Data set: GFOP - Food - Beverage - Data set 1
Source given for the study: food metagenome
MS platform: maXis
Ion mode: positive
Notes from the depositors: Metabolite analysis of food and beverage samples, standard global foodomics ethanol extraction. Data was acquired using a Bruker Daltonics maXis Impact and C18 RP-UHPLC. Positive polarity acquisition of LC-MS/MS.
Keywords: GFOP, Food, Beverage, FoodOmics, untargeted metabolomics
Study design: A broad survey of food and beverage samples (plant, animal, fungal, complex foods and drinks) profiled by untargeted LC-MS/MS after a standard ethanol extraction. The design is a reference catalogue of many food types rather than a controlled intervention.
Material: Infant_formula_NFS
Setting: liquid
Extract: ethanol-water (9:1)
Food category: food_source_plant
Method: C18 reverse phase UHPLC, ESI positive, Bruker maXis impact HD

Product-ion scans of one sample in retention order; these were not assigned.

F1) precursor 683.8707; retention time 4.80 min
* 371.1928 -> 999
* 120.0817 -> 835
* 406.7138 -> 664
* 613.3192 -> 479
* 407.2169 -> 416
* 86.0973 -> 414
* 295.1678 -> 383
* 371.6917 -> 377
* 182.0825 -> 295
* 403.1814 -> 265

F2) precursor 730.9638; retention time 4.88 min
* 169.1352 -> 999
* 197.1300 -> 725
* 730.9653 -> 548
* 559.3358 -> 427
* 615.8788 -> 391
* 616.3829 -> 283
* 231.1713 -> 257
* 510.8104 -> 234
* 672.9223 -> 209
* 672.4201 -> 205

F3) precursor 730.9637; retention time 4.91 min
* 169.1355 -> 999
* 197.1312 -> 726
* 730.9634 -> 367
* 559.3370 -> 263
* 615.8814 -> 240
* 616.3826 -> 239
* 231.1737 -> 232
* 510.8105 -> 202
* 559.8411 -> 198
* 211.1474 -> 177

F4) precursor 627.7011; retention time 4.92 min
* 136.0770 -> 999
* 292.1346 -> 958
* 181.0997 -> 648
* 231.1720 -> 288
* 86.0976 -> 268
* 169.1357 -> 262
* 197.1315 -> 254
* 421.1788 -> 239
* 258.1136 -> 192
* 275.0992 -> 190

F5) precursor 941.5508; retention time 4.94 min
* 292.1331 -> 999
* 941.5511 -> 951
* 421.1776 -> 786
* 136.0773 -> 472
* 441.3150 -> 396
* 181.0985 -> 356
* 730.3862 -> 265
* 730.9647 -> 259
* 169.1366 -> 186
* 731.4685 -> 185

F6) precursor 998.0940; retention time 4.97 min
* 998.0944 -> 999
* 534.2640 -> 451
* 405.2191 -> 432
* 258.1120 -> 258
* 441.3145 -> 241
* 249.1640 -> 193
* 843.4728 -> 161
* 883.0087 -> 145
* 277.1584 -> 139
* 535.2672 -> 124

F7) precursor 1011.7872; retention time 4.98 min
* 1009.0858 -> 999
* 1008.5839 -> 688
* 1009.5854 -> 486
* 1010.0914 -> 272
* 772.4103 -> 67
* 183.1492 -> 49
* 389.1861 -> 44

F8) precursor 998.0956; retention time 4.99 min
* 998.0959 -> 999
* 534.2648 -> 560
* 405.2188 -> 539
* 258.1124 -> 363
* 441.3135 -> 306
* 249.1627 -> 247
* 277.1591 -> 189
* 843.4745 -> 172
* 535.2675 -> 154
* 730.9628 -> 149

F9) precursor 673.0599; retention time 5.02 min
* 136.0772 -> 999
* 249.1637 -> 676
* 405.2168 -> 196
* 277.1595 -> 156
* 86.0977 -> 144
* 183.1502 -> 125
* 230.1160 -> 112
* 231.1739 -> 107
* 169.1353 -> 102
* 197.1325 -> 88

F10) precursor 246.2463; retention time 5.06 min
* 246.2460 -> 999
* 106.0880 -> 133
* 228.2369 -> 112
* 88.0770 -> 66
* 184.2087 -> 35

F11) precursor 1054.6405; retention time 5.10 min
* 1054.6409 -> 999
* 647.3523 -> 552
* 292.1343 -> 294
* 441.3154 -> 283
* 421.1793 -> 262
* 227.1785 -> 258
* 518.3064 -> 204
* 648.3553 -> 193
* 136.0773 -> 175
* 390.2458 -> 142

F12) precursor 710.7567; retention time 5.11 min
* 199.1840 -> 999
* 136.0776 -> 828
* 227.1799 -> 569
* 86.0978 -> 484
* 292.1339 -> 314
* 231.1761 -> 304
* 181.0999 -> 288
* 169.1370 -> 171
* 421.1797 -> 135
* 200.1861 -> 124

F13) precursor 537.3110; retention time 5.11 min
* 136.0774 -> 999
* 199.1841 -> 285
* 86.0978 -> 257
* 181.0996 -> 222
* 169.1359 -> 195
* 227.1788 -> 166
* 292.1324 -> 156
* 102.0571 -> 102
* 197.1323 -> 100
* 137.0811 -> 98

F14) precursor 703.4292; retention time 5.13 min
* 231.1740 -> 999
* 136.0779 -> 919
* 227.1790 -> 901
* 86.0978 -> 860
* 199.1839 -> 817
* 292.1342 -> 735
* 421.1801 -> 458
* 647.3510 -> 429
* 181.1000 -> 332
* 258.1140 -> 320

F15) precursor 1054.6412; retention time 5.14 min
* 1054.6411 -> 999
* 647.3510 -> 690
* 292.1344 -> 459
* 227.1795 -> 389
* 421.1799 -> 340
* 441.3154 -> 326
* 648.3559 -> 282
* 518.3060 -> 258
* 390.2458 -> 253
* 136.0771 -> 234

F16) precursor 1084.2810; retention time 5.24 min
* 229.1590 -> 999
* 624.8851 -> 761
* 604.3280 -> 743
* 939.5566 -> 737
* 677.8610 -> 680
* 734.9090 -> 615
* 734.4076 -> 599
* 678.3618 -> 542
* 604.8256 -> 530
* 1001.0367 -> 489

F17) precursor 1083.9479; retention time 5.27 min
* 939.5603 -> 999
* 229.1582 -> 947
* 604.3256 -> 905
* 624.8880 -> 639
* 1001.5386 -> 593
* 625.3896 -> 571
* 734.9106 -> 549
* 734.4058 -> 515
* 940.5618 -> 506
* 519.2733 -> 491

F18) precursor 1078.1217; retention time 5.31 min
* 360.1985 -> 999
* 715.3963 -> 493
* 714.8971 -> 486
* 263.1450 -> 265
* 340.1691 -> 248
* 1032.6313 -> 233
* 453.2544 -> 231
* 361.1998 -> 220
* 638.3583 -> 199
* 715.9020 -> 181

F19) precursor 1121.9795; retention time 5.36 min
* 677.8596 -> 999
* 342.2444 -> 974
* 1052.6451 -> 915
* 734.4092 -> 903
* 604.3246 -> 896
* 681.4323 -> 834
* 681.9318 -> 727
* 734.9033 -> 699
* 1001.5373 -> 685
* 790.9471 -> 642

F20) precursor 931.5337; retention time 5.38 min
* 231.1745 -> 999
* 143.1198 -> 874
* 649.3318 -> 785
* 649.8357 -> 619
* 233.1320 -> 615
* 136.0777 -> 608
* 779.4113 -> 513
* 169.1366 -> 479
* 722.8687 -> 473
* 261.1278 -> 450

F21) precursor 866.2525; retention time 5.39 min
* 231.1745 -> 999
* 143.1196 -> 912
* 519.2745 -> 890
* 604.3264 -> 836
* 483.7549 -> 807
* 604.8260 -> 580
* 136.0779 -> 543
* 734.4082 -> 484
* 169.1366 -> 472
* 734.9087 -> 445

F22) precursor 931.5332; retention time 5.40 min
* 231.1744 -> 999
* 143.1199 -> 943
* 649.3342 -> 873
* 233.1327 -> 754
* 649.8367 -> 647
* 136.0772 -> 584
* 169.1363 -> 537
* 261.1279 -> 514
* 171.1152 -> 505
* 722.8709 -> 491

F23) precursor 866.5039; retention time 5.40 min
* 519.2736 -> 999
* 231.1743 -> 952
* 604.3281 -> 849
* 143.1195 -> 787
* 483.7507 -> 697
* 136.0776 -> 600
* 604.8263 -> 563
* 519.7723 -> 528
* 734.4069 -> 489
* 171.1150 -> 484

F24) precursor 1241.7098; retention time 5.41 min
* 441.3159 -> 999
* 1131.5996 -> 973
* 1151.7190 -> 931
* 730.9681 -> 850
* 864.4681 -> 833
* 1131.0946 -> 787
* 1241.7073 -> 779
* 864.9691 -> 771
* 734.3893 -> 747
* 807.9244 -> 739

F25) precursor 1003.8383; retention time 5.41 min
* 229.1587 -> 999
* 939.5604 -> 961
* 624.8895 -> 801
* 169.1368 -> 711
* 625.3896 -> 608
* 197.1311 -> 527
* 310.2190 -> 511
* 136.0770 -> 481
* 940.5652 -> 409
* 882.5370 -> 356

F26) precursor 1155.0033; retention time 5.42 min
* 604.3306 -> 999
* 734.4050 -> 917
* 441.3139 -> 869
* 1001.5380 -> 786
* 1151.7155 -> 740
* 677.8635 -> 736
* 734.9086 -> 714
* 678.3648 -> 709
* 730.9647 -> 620
* 731.4679 -> 591

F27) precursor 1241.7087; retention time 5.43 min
* 441.3154 -> 999
* 864.4683 -> 913
* 1131.5964 -> 851
* 730.9688 -> 822
* 864.9692 -> 802
* 1151.7189 -> 775
* 1131.0991 -> 687
* 1241.7036 -> 683
* 921.5131 -> 651
* 649.3342 -> 624

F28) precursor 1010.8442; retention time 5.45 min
* 229.1583 -> 999
* 939.5604 -> 808
* 624.8857 -> 687
* 136.0775 -> 665
* 169.1356 -> 620
* 197.1317 -> 607
* 310.2188 -> 481
* 625.3901 -> 465
* 940.5610 -> 442
* 421.1776 -> 360

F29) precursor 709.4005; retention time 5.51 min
* 136.0780 -> 999
* 339.2072 -> 293
* 183.1515 -> 281
* 541.2890 -> 257
* 688.3637 -> 204
* 86.0981 -> 195
* 120.0835 -> 174
* 292.1340 -> 173
* 651.8772 -> 168
* 670.4019 -> 166

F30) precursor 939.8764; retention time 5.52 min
* 939.8741 -> 999
* 231.1734 -> 381
* 342.1904 -> 224
* 211.1473 -> 206
* 183.1532 -> 205
* 914.5383 -> 190
* 441.3152 -> 188
* 136.0773 -> 182
* 339.2087 -> 177
* 86.0974 -> 176

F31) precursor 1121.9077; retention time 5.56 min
* 197.1311 -> 999
* 441.3149 -> 985
* 310.2180 -> 942
* 169.1363 -> 900
* 231.1745 -> 849
* 730.9639 -> 816
* 731.4722 -> 753
* 213.1628 -> 725
* 1008.5679 -> 661
* 136.0781 -> 657

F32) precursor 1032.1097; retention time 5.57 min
* 681.4335 -> 999
* 197.1319 -> 879
* 342.2442 -> 739
* 136.0765 -> 702
* 310.2195 -> 679
* 681.9344 -> 618
* 213.1637 -> 542
* 169.1372 -> 533
* 995.6196 -> 531
* 185.1683 -> 460

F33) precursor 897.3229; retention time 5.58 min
* 185.1686 -> 999
* 169.1352 -> 941
* 231.1739 -> 874
* 213.1623 -> 774
* 197.1319 -> 727
* 136.0784 -> 666
* 120.0825 -> 538
* 86.0981 -> 518
* 310.2189 -> 410
* 354.2199 -> 372

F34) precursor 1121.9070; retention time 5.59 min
* 441.3146 -> 999
* 730.9654 -> 964
* 197.1311 -> 956
* 310.2180 -> 924
* 136.0778 -> 899
* 731.4698 -> 854
* 169.1362 -> 833
* 231.1743 -> 743
* 120.0822 -> 722
* 213.1630 -> 720

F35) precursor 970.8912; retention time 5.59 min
* 231.1740 -> 999
* 339.2071 -> 628
* 211.1479 -> 544
* 656.3242 -> 514
* 219.0838 -> 510
* 441.3155 -> 502
* 183.1525 -> 434
* 169.1357 -> 410
* 344.1322 -> 404
* 197.1320 -> 396

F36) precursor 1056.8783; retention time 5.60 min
* 136.0778 -> 999
* 197.1315 -> 957
* 310.2176 -> 857
* 231.1738 -> 777
* 169.1366 -> 765
* 441.3153 -> 722
* 730.9665 -> 622
* 731.4666 -> 572
* 292.1350 -> 567
* 185.1679 -> 549

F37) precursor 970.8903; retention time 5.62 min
* 231.1740 -> 999
* 339.2069 -> 588
* 211.1483 -> 497
* 183.1530 -> 466
* 169.1351 -> 449
* 410.2468 -> 441
* 86.0975 -> 436
* 344.1346 -> 426
* 441.3147 -> 417
* 136.0772 -> 404

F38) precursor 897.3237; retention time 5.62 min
* 185.1674 -> 999
* 169.1361 -> 815
* 231.1743 -> 733
* 120.0820 -> 590
* 136.0772 -> 534
* 86.0979 -> 523
* 197.1318 -> 510
* 213.1626 -> 504
* 310.2197 -> 368
* 421.1784 -> 351

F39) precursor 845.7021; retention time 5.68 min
* 185.1666 -> 999
* 136.0766 -> 821
* 86.0981 -> 785
* 169.1360 -> 743
* 231.1729 -> 632
* 213.1639 -> 628
* 197.1317 -> 626
* 120.0819 -> 502
* 258.1114 -> 382
* 292.1357 -> 319

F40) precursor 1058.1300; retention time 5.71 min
* 169.1350 -> 999
* 231.1735 -> 933
* 197.1312 -> 855
* 310.2186 -> 834
* 730.9684 -> 824
* 136.0777 -> 806
* 441.3144 -> 760
* 731.4658 -> 622
* 213.1629 -> 589
* 421.1771 -> 540

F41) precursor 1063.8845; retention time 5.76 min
* 197.1308 -> 999
* 169.1359 -> 911
* 441.3165 -> 839
* 730.9629 -> 731
* 310.2166 -> 686
* 136.0777 -> 657
* 231.1754 -> 649
* 731.4654 -> 645
* 213.1635 -> 486
* 120.0826 -> 454

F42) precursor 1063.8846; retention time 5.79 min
* 169.1362 -> 999
* 441.3138 -> 898
* 197.1307 -> 880
* 231.1726 -> 763
* 730.9659 -> 758
* 310.2196 -> 731
* 136.0768 -> 727
* 213.1628 -> 615
* 731.4659 -> 575
* 421.1786 -> 541

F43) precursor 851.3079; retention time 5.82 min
* 185.1678 -> 999
* 169.1356 -> 736
* 197.1306 -> 724
* 136.0773 -> 680
* 231.1714 -> 563
* 213.1615 -> 511
* 292.1339 -> 497
* 120.0820 -> 449
* 310.2164 -> 419
* 86.0970 -> 412

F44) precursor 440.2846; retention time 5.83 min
* 184.0752 -> 999
* 104.1088 -> 187
* 440.2848 -> 139
* 124.9986 -> 107
* 257.2135 -> 61
* 422.2733 -> 60
* 185.0813 -> 50

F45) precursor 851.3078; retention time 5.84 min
* 185.1674 -> 999
* 169.1357 -> 892
* 136.0781 -> 622
* 213.1630 -> 616
* 231.1743 -> 531
* 120.0825 -> 442
* 197.1300 -> 441
* 310.2177 -> 412
* 86.0972 -> 304
* 354.2209 -> 276

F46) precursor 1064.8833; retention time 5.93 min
* 231.1741 -> 999
* 197.1305 -> 946
* 169.1363 -> 924
* 136.0770 -> 827
* 441.3154 -> 782
* 310.2164 -> 699
* 731.4634 -> 681
* 730.9626 -> 680
* 213.1633 -> 655
* 292.1343 -> 590

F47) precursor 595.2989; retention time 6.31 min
* 335.2622 -> 999
* 336.2651 -> 228
* 437.2044 -> 166
* 155.0119 -> 117
* 173.0253 -> 67
* 261.0418 -> 62
* 98.9881 -> 60
* 119.0865 -> 56
* 133.1023 -> 56
* 337.2673 -> 55

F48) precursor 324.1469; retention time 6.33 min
* 123.1185 -> 999
* 155.0340 -> 787
* 277.1443 -> 575
* 115.0398 -> 281
* 81.0713 -> 237
* 279.1247 -> 168
* 95.0871 -> 86
* 124.1229 -> 78
* 278.1481 -> 70
* 324.1490 -> 59

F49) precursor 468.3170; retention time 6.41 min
* 184.0759 -> 999
* 468.3152 -> 241
* 104.1085 -> 236
* 285.2469 -> 96
* 125.0013 -> 82
* 185.0781 -> 67
* 450.3029 -> 56

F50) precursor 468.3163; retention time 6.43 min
* 184.0760 -> 999
* 104.1084 -> 222
* 468.3179 -> 126
* 125.0009 -> 80
* 285.2479 -> 60
* 185.0789 -> 59
* 86.0972 -> 41

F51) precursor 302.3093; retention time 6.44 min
* 302.3108 -> 999
* 284.2981 -> 115
* 88.0762 -> 59
* 106.0878 -> 50
* 202.1084 -> 24

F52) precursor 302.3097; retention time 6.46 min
* 302.3101 -> 999
* 284.3012 -> 165
* 106.0883 -> 86
* 88.0770 -> 74
* 102.0926 -> 47
* 145.0504 -> 40

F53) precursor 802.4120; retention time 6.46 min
* 556.3119 -> 999
* 337.2798 -> 760
* 557.3165 -> 335
* 152.0734 -> 274
* 338.2832 -> 161
* 538.3037 -> 159
* 604.3322 -> 131
* 586.3221 -> 128
* 140.0719 -> 106
* 766.3893 -> 104

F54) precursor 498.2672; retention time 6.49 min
* 455.2225 -> 999
* 456.2282 -> 287
* 184.0746 -> 265
* 335.2616 -> 235
* 437.2151 -> 107
* 195.0052 -> 90
* 471.1908 -> 70
* 375.2553 -> 65
* 336.2638 -> 63
* 185.0774 -> 56

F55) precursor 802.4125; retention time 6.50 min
* 556.3120 -> 999
* 337.2794 -> 759
* 557.3131 -> 288
* 338.2826 -> 185
* 586.3179 -> 140
* 152.0725 -> 122
* 538.2994 -> 121
* 140.0722 -> 96
* 604.3322 -> 85
* 294.0820 -> 81

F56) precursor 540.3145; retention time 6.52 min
* 481.2397 -> 999
* 104.1083 -> 287
* 482.2472 -> 285
* 146.9827 -> 171
* 540.3108 -> 155
* 335.2619 -> 149
* 86.0976 -> 77
* 184.0756 -> 75
* 336.2664 -> 51
* 500.3275 -> 47

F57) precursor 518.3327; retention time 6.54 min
* 184.0758 -> 999
* 104.1081 -> 220
* 518.3328 -> 142
* 125.0012 -> 80
* 185.0780 -> 53
* 86.0982 -> 51

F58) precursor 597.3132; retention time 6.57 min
* 337.2790 -> 999
* 338.2829 -> 243
* 155.0121 -> 121
* 263.2411 -> 66
* 98.9851 -> 45
* 173.0237 -> 45
* 335.0797 -> 43
* 261.0401 -> 43

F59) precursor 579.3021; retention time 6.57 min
* 155.0122 -> 999
* 337.2782 -> 360
* 263.2414 -> 280
* 98.9853 -> 118
* 245.2294 -> 110
* 109.1028 -> 95
* 338.2826 -> 85
* 317.0686 -> 85
* 264.2458 -> 71
* 95.0869 -> 67

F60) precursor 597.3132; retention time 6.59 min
* 337.2791 -> 999
* 338.2820 -> 229
* 155.0119 -> 133
* 263.2417 -> 54
* 98.9856 -> 53
* 173.0223 -> 51
* 261.0412 -> 42
